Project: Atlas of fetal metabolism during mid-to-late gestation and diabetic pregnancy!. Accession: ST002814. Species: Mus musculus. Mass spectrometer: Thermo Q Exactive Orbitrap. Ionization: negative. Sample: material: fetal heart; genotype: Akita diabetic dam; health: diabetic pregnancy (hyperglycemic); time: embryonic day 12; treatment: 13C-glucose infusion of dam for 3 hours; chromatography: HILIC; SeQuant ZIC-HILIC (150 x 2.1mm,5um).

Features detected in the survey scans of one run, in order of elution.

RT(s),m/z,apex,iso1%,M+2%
1380,158.9101,1.7e4,-,-
1380,417.9737,1.7e4,-,-
1380,329.2868,1.4e4,-,-
1380,125.8986,1.4e4,-,-
1380,392.8617,1.4e4,-,-
1380,195.1014,1.3e4,-,-
1380,174.9531,1.3e4,-,-
1380,393.9550,1.2e4,-,-
1380,107.9326,1.2e4,-,-
1380,414.8433,1.2e4,-,-
1380,400.8655,1.0e4,-,-
1380,194.9386,9.2e3,-,-
1380,378.0437,9.1e3,-,-
1380,395.0885,9.0e3,-,-
1384,182.9299,4.1e4,-,-
1384,248.9722,3.6e4,-,-
1384,123.9005,3.2e4,-,-
1384,167.1174,3.1e4,-,-
1384,116.9328,2.9e4,-,-
1384,160.9100,1.8e4,-,-
1384,166.0307,1.8e4,-,-
1384,233.1899,1.8e4,-,-
1384,219.2104,1.2e4,-,-
1384,167.0809,1.0e4,-,-
1384,136.9897,1.0e4,-,-
1384,116.0782,8.7e3,-,-
1384,171.1205,7.7e3,-,-
1387,182.9551,7.5e4,-,-
1387,184.9875,2.7e4,-,-
1387,184.9512,2.4e4,-,-
1387,163.1112,2.3e4,-,-
1387,290.9012,1.9e4,-,-
1387,183.0799,1.4e4,-,-
1387,287.9914,9.1e3,-,-
1387,294.0616,8.7e3,-,-
1387,315.0534,7.6e3,-,-
1390,101.9793,1.0e4,-,-
1390,292.8965,8.4e3,-,-
1394,120.0438,2.3e4,-,-
1394,146.9645,1.7e4,-,-
